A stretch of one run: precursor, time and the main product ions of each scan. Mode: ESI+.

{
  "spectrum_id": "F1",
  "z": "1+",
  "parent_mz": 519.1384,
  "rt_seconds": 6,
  "ions": [[73.0474, 84], [91.0578, 45], [149.0447, 46], [167.0555, 45], [196.9747, 3], [198.9902, 3], [213.0067, 4], [214.9850, 19], [221.0840, 3], [225.0430, 18], [229.0010, 26], [230.0002, 4], [230.9786, 5], [230.9996, 3], [239.0943, 6], [266.9984, 16], [267.9989, 3], [281.0500, 30], [282.0519, 4], [283.0297, 14], [299.0609, 100], [300.0612, 20], [301.0585, 4], [344.9758, 24], [345.9771, 5], [359.0257, 9], [415.0354, 16], [517.3894, 11]]
}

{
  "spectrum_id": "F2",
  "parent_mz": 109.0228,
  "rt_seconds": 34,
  "ions": [[67.0548, 3], [77.0016, 3], [77.9993, 57], [78.9995, 3], [86.0068, 7], [87.0045, 100], [88.0047, 8], [96.0096, 3], [97.0100, 2]]
}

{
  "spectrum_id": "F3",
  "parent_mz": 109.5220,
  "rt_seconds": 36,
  "ions": [[67.0547, 5], [72.9378, 3], [77.0016, 2], [77.9993, 52], [78.9995, 7], [81.0704, 2], [86.0067, 4], [87.0045, 100], [88.0046, 40], [96.0097, 3], [97.0099, 6]]
}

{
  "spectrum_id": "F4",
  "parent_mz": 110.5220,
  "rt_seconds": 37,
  "ions": [[72.9378, 4], [77.0016, 4], [77.9993, 53], [78.9995, 7], [79.9972, 3], [86.0068, 5], [87.0045, 100], [88.0046, 45], [89.0024, 17], [96.0097, 5], [97.0098, 7]]
}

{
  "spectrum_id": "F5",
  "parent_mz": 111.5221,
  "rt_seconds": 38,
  "ions": [[69.0341, 3], [70.0294, 3], [72.9377, 3], [77.9993, 48], [78.9994, 8], [79.9970, 3], [83.0608, 4], [87.0044, 100], [88.0046, 58], [89.0024, 21], [95.0241, 3], [96.0095, 6], [97.0098, 11]]
}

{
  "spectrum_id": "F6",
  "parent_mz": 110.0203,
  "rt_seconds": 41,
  "ions": [[67.0549, 4], [77.9993, 56], [78.9994, 7], [86.0068, 7], [87.0044, 100], [88.0046, 50], [89.0024, 13], [96.0097, 5], [97.0098, 11], [110.0202, 4]]
}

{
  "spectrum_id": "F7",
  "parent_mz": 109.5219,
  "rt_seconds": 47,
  "ions": [[67.0548, 4], [77.0017, 4], [77.9993, 57], [78.9997, 7], [86.0067, 4], [87.0045, 100], [88.0046, 48], [96.0096, 4], [97.0098, 11]]
}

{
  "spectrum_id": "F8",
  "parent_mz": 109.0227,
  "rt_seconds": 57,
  "ions": [[67.0549, 6], [72.9378, 3], [77.0016, 3], [77.9993, 59], [78.9997, 2], [81.0705, 2], [86.0068, 5], [87.0045, 100], [88.0046, 9], [96.0098, 3]]
}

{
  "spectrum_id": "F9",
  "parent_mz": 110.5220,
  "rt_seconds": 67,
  "ions": [[67.0550, 3], [70.9424, 3], [72.9377, 3], [77.0015, 3], [77.9993, 50], [78.9996, 3], [83.0609, 2], [86.0068, 5], [87.0045, 100], [88.0047, 21], [89.0024, 8], [90.9482, 2], [96.0097, 5], [97.0098, 4]]
}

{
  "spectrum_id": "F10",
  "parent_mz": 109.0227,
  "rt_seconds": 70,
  "ions": [[67.0549, 4], [72.9375, 3], [77.0016, 2], [77.9993, 57], [86.0067, 6], [87.0044, 100], [88.0047, 6], [96.0098, 3]]
}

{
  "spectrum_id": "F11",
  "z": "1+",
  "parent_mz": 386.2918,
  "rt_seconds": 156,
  "ions": [[137.0084, 14], [153.0033, 52], [154.0032, 4], [155.0189, 24], [156.9979, 3], [171.0138, 100], [172.0134, 10], [173.0109, 3], [178.0347, 3], [194.0303, 6], [249.1333, 8], [251.1494, 8], [267.1438, 16], [268.1465, 3], [274.1642, 2], [345.2621, 8], [363.2736, 27], [364.2751, 7]]
}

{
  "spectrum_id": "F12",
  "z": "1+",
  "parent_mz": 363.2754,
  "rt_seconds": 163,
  "ions": [[55.0548, 2], [57.0705, 8], [67.0550, 2], [69.0706, 3], [71.0859, 2], [81.0703, 4], [93.0700, 3], [95.0858, 4], [107.0853, 2], [136.0616, 2], [137.0082, 17], [152.0566, 57], [153.0032, 53], [154.0039, 3], [155.0190, 18], [171.0138, 100], [172.0140, 14], [173.0104, 2], [178.0354, 3], [194.0296, 8], [249.1323, 10], [251.1489, 11], [267.1439, 16], [274.1635, 2], [345.2621, 8], [363.2768, 28]]
}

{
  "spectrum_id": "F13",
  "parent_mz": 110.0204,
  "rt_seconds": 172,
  "ions": [[67.0549, 4], [70.0979, 3], [77.9993, 41], [78.9994, 17], [83.0609, 3], [86.0069, 6], [87.0044, 72], [88.0046, 100], [89.0024, 14], [97.0098, 22], [98.0141, 4], [110.0199, 3]]
}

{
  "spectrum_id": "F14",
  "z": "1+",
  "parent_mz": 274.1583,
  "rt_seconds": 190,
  "ions": [[57.0706, 5], [71.0861, 3], [88.0763, 3], [95.0861, 3], [105.0702, 9], [121.0284, 10], [137.0085, 18], [138.9877, 4], [153.0033, 60], [154.0027, 6], [154.9829, 3], [155.0189, 26], [156.9982, 4], [162.0399, 3], [167.0342, 4], [171.0139, 100], [172.0138, 10], [172.9933, 3], [173.0110, 3], [178.0351, 8], [179.0335, 3], [182.0965, 9], [194.0298, 17], [196.1120, 5], [249.1334, 8], [251.1490, 8], [267.1437, 12], [274.1588, 29]]
}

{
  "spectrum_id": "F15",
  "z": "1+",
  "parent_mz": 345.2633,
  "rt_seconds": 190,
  "ions": [[57.0706, 4], [69.0704, 3], [70.0372, 3], [77.0059, 3], [81.0703, 3], [88.0760, 4], [89.0602, 6], [95.0857, 3], [121.0138, 3], [133.0860, 3], [137.0084, 21], [138.9879, 5], [153.0033, 68], [154.0026, 6], [155.0189, 28], [156.9983, 3], [162.0397, 4], [171.0138, 100], [172.0135, 10], [173.0112, 3], [178.0349, 7], [194.0300, 15], [240.2316, 6], [249.1332, 9], [251.1492, 10], [267.1438, 14], [274.1654, 4], [327.1998, 3]]
}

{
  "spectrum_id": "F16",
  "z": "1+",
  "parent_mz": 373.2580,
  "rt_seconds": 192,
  "ions": [[69.0707, 2], [73.0473, 2], [75.0266, 2], [83.0859, 2], [118.9981, 2], [121.0137, 1], [134.9927, 1], [137.0085, 19], [149.0086, 1], [151.0239, 5], [153.0033, 45], [154.0029, 4], [155.0190, 15], [156.0188, 1], [167.0190, 25], [168.0189, 3], [169.0347, 11], [171.0139, 40], [172.0136, 4], [173.0111, 1], [178.0350, 4], [185.0296, 55], [186.0295, 6], [193.0712, 2], [194.0300, 5], [261.1331, 2], [371.2750, 3], [373.2584, 100]]
}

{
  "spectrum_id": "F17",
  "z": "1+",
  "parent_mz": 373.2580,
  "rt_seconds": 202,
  "ions": [[55.0550, 2], [57.0706, 2], [69.0703, 2], [73.0473, 3], [75.0265, 2], [101.0602, 3], [111.0442, 3], [118.9982, 3], [129.0544, 4], [137.0085, 24], [138.0086, 2], [151.0239, 6], [153.0033, 54], [154.0028, 5], [155.0190, 18], [167.0189, 32], [168.0190, 4], [169.0347, 13], [171.0138, 47], [172.0139, 4], [178.0350, 5], [185.0296, 68], [186.0298, 7], [187.0250, 2], [194.0298, 6], [249.1331, 2], [279.1428, 2], [373.2583, 100]]
}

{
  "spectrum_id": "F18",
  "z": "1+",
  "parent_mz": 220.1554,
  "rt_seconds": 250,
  "ions": [[57.0707, 45], [59.0611, 35], [68.0502, 42], [69.0454, 46], [70.0657, 67], [82.9456, 43], [83.0609, 41], [87.0446, 100], [95.0608, 78], [97.0765, 52], [109.0764, 66], [110.0717, 63], [111.0918, 80], [112.0872, 91], [123.0919, 35], [136.0869, 83], [137.0823, 64], [138.1024, 83], [151.0978, 33], [161.0822, 33], [162.1022, 45], [177.0482, 33], [177.1138, 52], [178.1086, 53], [179.0924, 38], [179.1293, 34], [198.9782, 45], [220.1533, 63]]
}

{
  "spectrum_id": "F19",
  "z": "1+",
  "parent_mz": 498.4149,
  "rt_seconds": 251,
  "ions": [[57.0706, 5], [59.0499, 4], [69.0706, 3], [71.0861, 4], [75.0266, 3], [81.0703, 3], [87.0446, 5], [89.0601, 5], [133.0860, 3], [137.0085, 16], [138.9872, 4], [153.0033, 55], [154.0039, 3], [155.0189, 26], [156.9983, 5], [162.0400, 3], [171.0139, 100], [172.0135, 9], [178.0351, 8], [194.0300, 16], [221.1020, 6], [239.1123, 10], [391.3054, 8], [457.3888, 5], [475.3996, 24], [476.4023, 9]]
}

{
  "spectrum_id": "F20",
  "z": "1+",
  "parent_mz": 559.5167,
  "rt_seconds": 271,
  "ions": [[57.0707, 3], [59.0319, 3], [59.0500, 1], [73.0474, 9], [82.9898, 1], [91.0578, 4], [112.0507, 2], [114.0915, 8], [142.9384, 1], [183.0123, 6], [199.0072, 35], [200.0063, 2], [201.0229, 6], [213.0068, 1], [214.9854, 2], [224.0397, 3], [229.0010, 6], [230.9976, 3], [291.1580, 4], [311.1301, 1], [407.2627, 4], [423.2568, 1], [425.2739, 5], [448.2901, 2], [517.3923, 5], [519.3871, 8], [537.3976, 4], [559.5173, 100]]
}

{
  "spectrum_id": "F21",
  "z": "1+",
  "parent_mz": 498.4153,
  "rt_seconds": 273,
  "ions": [[75.0266, 3], [121.0135, 2], [137.0085, 20], [138.9878, 3], [153.0033, 69], [154.0026, 5], [154.9832, 2], [155.0188, 27], [156.0187, 2], [156.9982, 5], [162.0400, 4], [171.0138, 100], [172.0135, 9], [172.9928, 2], [173.0109, 2], [178.0349, 9], [194.0299, 17], [221.1020, 7], [223.1181, 4], [239.1125, 12], [246.1335, 2], [262.1283, 3], [391.3052, 8], [392.3076, 2], [414.3211, 2], [457.3883, 6], [475.3993, 28], [476.4014, 10]]
}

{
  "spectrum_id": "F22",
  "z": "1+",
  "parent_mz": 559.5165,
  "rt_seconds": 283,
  "ions": [[57.0706, 4], [59.0319, 10], [73.0474, 18], [81.0705, 4], [89.0602, 4], [91.0576, 9], [183.0123, 16], [199.0072, 98], [200.0075, 9], [201.0229, 21], [213.0064, 8], [214.9848, 15], [217.0180, 8], [224.0386, 11], [229.0007, 21], [230.9977, 9], [255.2316, 8], [269.2478, 10], [311.1321, 9], [407.2629, 10], [423.2599, 4], [425.2721, 14], [448.2887, 10], [517.3917, 19], [518.3940, 10], [519.3881, 23], [537.3975, 12], [559.5175, 100]]
}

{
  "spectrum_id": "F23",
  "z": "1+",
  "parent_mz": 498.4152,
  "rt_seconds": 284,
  "ions": [[57.0706, 5], [69.9686, 4], [71.0859, 2], [89.0601, 3], [137.0085, 16], [153.0033, 60], [154.0031, 5], [155.0188, 24], [156.9984, 4], [162.0398, 5], [171.0138, 100], [172.0136, 11], [172.9930, 3], [178.0344, 8], [194.0301, 17], [221.1019, 6], [223.1181, 3], [239.1127, 9], [391.3074, 7], [457.3904, 4], [475.3998, 25], [476.4011, 11], [496.5047, 4]]
}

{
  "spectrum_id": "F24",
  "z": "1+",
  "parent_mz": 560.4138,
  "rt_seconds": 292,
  "ions": [[57.0706, 7], [59.0317, 10], [69.0706, 3], [71.0860, 6], [73.0474, 22], [91.0576, 9], [183.0125, 15], [199.0072, 100], [200.0071, 15], [201.0048, 4], [201.0227, 18], [217.0173, 5], [224.0384, 12], [229.0006, 8], [230.9969, 7], [255.2311, 13], [269.2466, 9], [283.2610, 6], [311.1314, 5], [407.2629, 11], [423.2566, 5], [425.2726, 13], [448.2896, 8], [518.3948, 6], [519.3887, 18], [520.3903, 9], [537.3997, 11], [560.4110, 6]]
}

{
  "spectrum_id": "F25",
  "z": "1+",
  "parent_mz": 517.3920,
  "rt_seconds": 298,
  "ions": [[69.0453, 2], [73.0289, 3], [73.0473, 5], [87.0445, 9], [89.0600, 5], [194.9955, 9], [196.9756, 10], [197.0114, 20], [198.9913, 16], [199.0077, 5], [210.9909, 12], [213.0061, 31], [214.9857, 60], [215.9855, 6], [220.0273, 6], [222.0066, 6], [229.0011, 100], [230.0014, 17], [230.9796, 12], [236.0220, 8], [238.0003, 8], [247.0103, 5], [252.0175, 14], [280.2631, 13], [295.1203, 6], [309.1358, 13], [325.1302, 3], [517.3911, 67]]
}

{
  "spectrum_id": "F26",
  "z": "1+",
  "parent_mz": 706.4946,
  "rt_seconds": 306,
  "ions": [[57.0706, 55], [58.0739, 2], [91.0546, 5], [147.1168, 5], [233.0357, 3], [251.0464, 12], [327.0774, 100], [328.0807, 17], [383.1400, 52], [384.1432, 10], [439.2025, 84], [440.2063, 22], [495.2654, 72], [496.2695, 17], [497.2728, 3], [551.3294, 24], [552.3307, 8], [607.3907, 56], [608.3939, 20], [609.3969, 3], [663.4526, 48], [664.4557, 18], [665.4568, 3]]
}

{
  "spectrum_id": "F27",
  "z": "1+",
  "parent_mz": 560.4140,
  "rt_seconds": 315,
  "ions": [[59.0319, 8], [73.0474, 21], [75.0267, 3], [91.0578, 9], [114.0734, 4], [183.0124, 15], [199.0072, 100], [200.0068, 13], [201.0044, 3], [201.0227, 19], [217.0179, 6], [224.0388, 8], [230.9969, 5], [238.0184, 4], [240.0329, 3], [311.1318, 6], [313.1489, 3], [407.2618, 12], [408.2632, 4], [423.2573, 4], [425.2727, 10], [426.2742, 3], [448.2881, 6], [519.3873, 15], [520.3896, 7], [537.3987, 9], [538.4002, 4], [560.4134, 5]]
}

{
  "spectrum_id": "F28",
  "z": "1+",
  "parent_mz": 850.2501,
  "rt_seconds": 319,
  "ions": [[59.0499, 10], [60.0564, 17], [73.0474, 100], [91.0578, 73], [114.0736, 34], [149.0447, 15], [167.0555, 15], [223.0632, 13], [225.0428, 39], [226.0431, 4], [266.9985, 11], [268.9790, 19], [281.0500, 17], [283.0292, 9], [285.0089, 50], [286.0092, 7], [297.0824, 4], [299.0608, 45], [300.0623, 7], [355.0692, 81], [356.0696, 18], [359.0275, 28], [360.0264, 7], [371.1000, 33], [372.1015, 9], [429.0882, 26], [430.0866, 7], [445.1189, 9]]
}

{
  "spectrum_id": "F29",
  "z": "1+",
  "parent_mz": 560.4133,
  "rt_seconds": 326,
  "ions": [[59.0319, 8], [70.0657, 4], [73.0473, 22], [75.0266, 2], [87.0446, 5], [89.0600, 3], [91.0580, 12], [114.0735, 2], [183.0122, 14], [199.0073, 100], [200.0069, 12], [201.0043, 5], [201.0230, 18], [217.0172, 6], [224.0392, 9], [230.9967, 7], [311.1317, 6], [313.1483, 3], [407.2632, 9], [408.2669, 2], [423.2564, 4], [425.2733, 9], [448.2895, 5], [449.2900, 2], [519.3896, 14], [520.3889, 3], [537.3965, 9], [560.4129, 7]]
}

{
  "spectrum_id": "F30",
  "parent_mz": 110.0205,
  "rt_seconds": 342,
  "ions": [[77.9993, 16], [78.9994, 17], [87.0044, 25], [88.0046, 100], [89.0023, 24], [97.0098, 17], [98.0076, 3], [110.0200, 4]]
}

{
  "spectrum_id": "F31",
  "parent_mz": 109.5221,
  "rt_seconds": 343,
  "ions": [[77.9993, 21], [78.9995, 14], [87.0044, 37], [88.0046, 100], [97.0098, 17]]
}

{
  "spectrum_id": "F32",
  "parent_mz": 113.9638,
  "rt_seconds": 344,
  "ions": [[69.0340, 2], [69.0706, 2], [72.9376, 11], [79.9972, 15], [80.9959, 6], [86.0605, 4], [89.0023, 100], [90.0012, 22], [91.0008, 3], [98.0076, 24], [112.0181, 4], [112.0508, 15]]
}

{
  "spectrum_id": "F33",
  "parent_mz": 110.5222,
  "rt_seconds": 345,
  "ions": [[68.9938, 2], [77.0015, 2], [77.9993, 48], [78.9994, 20], [79.9971, 8], [86.0067, 6], [87.0045, 89], [88.0046, 100], [89.0023, 33], [96.0094, 3], [97.0099, 16], [98.0076, 3], [99.0136, 3]]
}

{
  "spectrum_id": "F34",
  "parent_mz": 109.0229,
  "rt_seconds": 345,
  "ions": [[72.9375, 3], [77.0016, 2], [77.9993, 56], [78.9995, 7], [86.0069, 3], [87.0045, 100], [88.0046, 38], [96.0098, 3], [97.0100, 7]]
}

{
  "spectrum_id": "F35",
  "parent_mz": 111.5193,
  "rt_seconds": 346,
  "ions": [[77.9994, 40], [78.9995, 17], [79.9973, 4], [87.0045, 100], [88.0047, 86], [89.0023, 37], [90.0010, 6], [96.0098, 4], [97.0098, 18], [98.0076, 3], [100.0127, 2]]
}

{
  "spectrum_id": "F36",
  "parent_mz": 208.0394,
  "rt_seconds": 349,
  "ions": [[56.9655, 3], [73.0654, 3], [82.0657, 2], [84.9601, 100], [98.9757, 5], [102.9705, 4], [110.9755, 2], [115.9642, 69], [116.9726, 9], [117.9596, 26], [118.9673, 4], [125.9863, 30], [133.9743, 4], [143.9967, 7], [156.9904, 6], [158.9859, 2], [165.9910, 9], [167.0131, 3], [167.9858, 3], [184.0014, 6], [185.9966, 2], [186.0419, 3]]
}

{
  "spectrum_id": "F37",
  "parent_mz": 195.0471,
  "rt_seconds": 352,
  "ions": [[51.9407, 22], [67.9355, 13], [72.9377, 40], [83.9303, 34], [84.9381, 19], [84.9602, 15], [85.9459, 26], [101.9407, 9], [102.9485, 14], [112.9669, 9], [113.9407, 23], [113.9638, 100], [117.9354, 8], [118.9432, 10], [125.9642, 44], [126.9726, 9], [131.9509, 41], [131.9741, 14], [135.0440, 10], [138.0661, 14], [140.9512, 21], [141.9587, 7], [142.9668, 8], [149.9615, 15], [154.9669, 26], [154.9899, 12], [155.9752, 10], [172.9773, 28]]
}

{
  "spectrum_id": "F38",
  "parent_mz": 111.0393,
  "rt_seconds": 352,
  "ions": [[72.9378, 4], [77.9993, 55], [78.9995, 13], [79.9971, 6], [87.0044, 100], [88.0047, 79], [89.0023, 32], [97.0099, 17], [98.0075, 5]]
}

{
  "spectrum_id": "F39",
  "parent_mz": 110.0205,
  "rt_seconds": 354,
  "ions": [[72.9377, 3], [77.9993, 65], [78.9994, 13], [86.0068, 6], [87.0045, 100], [88.0046, 57], [89.0023, 8], [96.0096, 6], [97.0100, 12], [99.0138, 3], [110.0200, 4]]
}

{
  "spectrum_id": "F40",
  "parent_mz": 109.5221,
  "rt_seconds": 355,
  "ions": [[68.9940, 2], [72.9378, 3], [77.0017, 3], [77.9993, 56], [78.9994, 9], [86.0068, 6], [87.0044, 100], [88.0046, 44], [96.0095, 5], [97.0098, 9], [99.0136, 2]]
}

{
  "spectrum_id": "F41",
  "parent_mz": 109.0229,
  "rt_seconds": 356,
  "ions": [[68.9940, 3], [72.9375, 3], [77.0016, 5], [77.9993, 57], [78.9994, 3], [86.0067, 6], [87.0045, 100], [88.0045, 11], [90.9481, 2], [96.0096, 4], [97.0099, 2]]
}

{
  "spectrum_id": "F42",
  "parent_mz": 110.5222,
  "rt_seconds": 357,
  "ions": [[72.9376, 3], [77.0016, 3], [77.9993, 52], [78.9995, 8], [86.0068, 5], [87.0045, 100], [88.0047, 36], [89.0024, 11], [90.9480, 2], [96.0096, 5], [97.0099, 6], [98.0076, 3]]
}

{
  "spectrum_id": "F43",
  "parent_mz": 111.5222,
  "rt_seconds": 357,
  "ions": [[72.9379, 3], [77.9993, 55], [78.9994, 7], [79.9972, 3], [87.0045, 100], [88.0047, 40], [89.0024, 17], [90.9481, 2], [96.0096, 4], [97.0098, 9], [98.0074, 4], [110.0203, 3]]
}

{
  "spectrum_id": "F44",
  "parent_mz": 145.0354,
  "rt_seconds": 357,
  "ions": [[60.9872, 4], [62.9297, 39], [64.9279, 14], [78.9976, 2], [84.0450, 2], [84.9603, 4], [86.0605, 4], [98.0604, 3], [98.0966, 3], [103.9558, 18], [104.0089, 5], [105.9540, 5], [118.0652, 4], [120.9649, 3], [121.9662, 100], [122.0193, 39], [123.9644, 33], [124.0150, 5], [131.9617, 3], [145.0351, 6]]
}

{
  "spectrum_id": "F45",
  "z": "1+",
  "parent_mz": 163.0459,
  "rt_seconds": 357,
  "ions": [[72.9377, 19], [78.9312, 5], [80.9308, 5], [80.9456, 20], [82.0143, 8], [84.9601, 7], [90.9484, 5], [91.0549, 6], [98.9559, 5], [100.0247, 13], [105.0338, 25], [107.0855, 5], [113.9639, 54], [116.9664, 12], [119.0858, 5], [119.9572, 7], [120.0241, 5], [120.0810, 5], [121.9571, 11], [122.0192, 15], [131.9742, 6], [135.1045, 8], [138.0341, 20], [139.9821, 47], [140.0298, 100], [140.9724, 7], [154.9903, 8], [163.0461, 61]]
}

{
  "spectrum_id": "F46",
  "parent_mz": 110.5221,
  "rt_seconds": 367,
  "ions": [[68.9941, 2], [72.9375, 3], [77.0019, 3], [77.9993, 58], [78.9993, 4], [86.0068, 7], [87.0045, 100], [88.0046, 20], [89.0023, 7], [90.9481, 2], [96.0096, 4], [97.0099, 4], [99.0138, 2]]
}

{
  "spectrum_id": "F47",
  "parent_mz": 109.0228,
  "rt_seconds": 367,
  "ions": [[72.9375, 3], [77.0016, 3], [77.9993, 52], [86.0069, 5], [87.0045, 100], [88.0046, 5], [96.0096, 5]]
}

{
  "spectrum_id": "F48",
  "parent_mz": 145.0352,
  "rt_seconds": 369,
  "ions": [[60.9872, 10], [62.9297, 39], [64.9279, 14], [78.9977, 5], [84.0448, 3], [84.9603, 7], [86.0607, 3], [97.0079, 3], [98.0603, 3], [98.0969, 4], [103.9558, 20], [104.0091, 8], [105.9542, 6], [118.0655, 6], [120.0237, 3], [120.9653, 3], [121.9663, 100], [122.0194, 82], [123.9644, 34], [124.0150, 5], [131.9619, 4], [140.0299, 4], [145.0351, 8]]
}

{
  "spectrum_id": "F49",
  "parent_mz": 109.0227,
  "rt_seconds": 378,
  "ions": [[72.9375, 3], [77.0017, 4], [77.9993, 58], [86.0068, 6], [87.0045, 100], [88.0046, 8], [90.9482, 2], [96.0097, 5]]
}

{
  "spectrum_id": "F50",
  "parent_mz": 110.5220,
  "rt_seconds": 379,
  "ions": [[70.9423, 3], [72.9377, 4], [77.0016, 4], [77.9993, 54], [78.9994, 3], [86.0069, 5], [87.0045, 100], [88.0046, 22], [89.0024, 6], [96.0098, 3], [97.0098, 5]]
}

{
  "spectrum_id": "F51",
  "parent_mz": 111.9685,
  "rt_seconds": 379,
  "ions": [[69.0340, 2], [72.9377, 33], [77.9993, 53], [78.9996, 5], [87.0045, 100], [88.0046, 41], [89.0024, 18], [90.9481, 6], [96.0098, 4], [97.0098, 10], [98.0076, 2]]
}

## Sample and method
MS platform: Q Exactive
Method: C8 column, positive mode, Q Exactive
Run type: blank
Title: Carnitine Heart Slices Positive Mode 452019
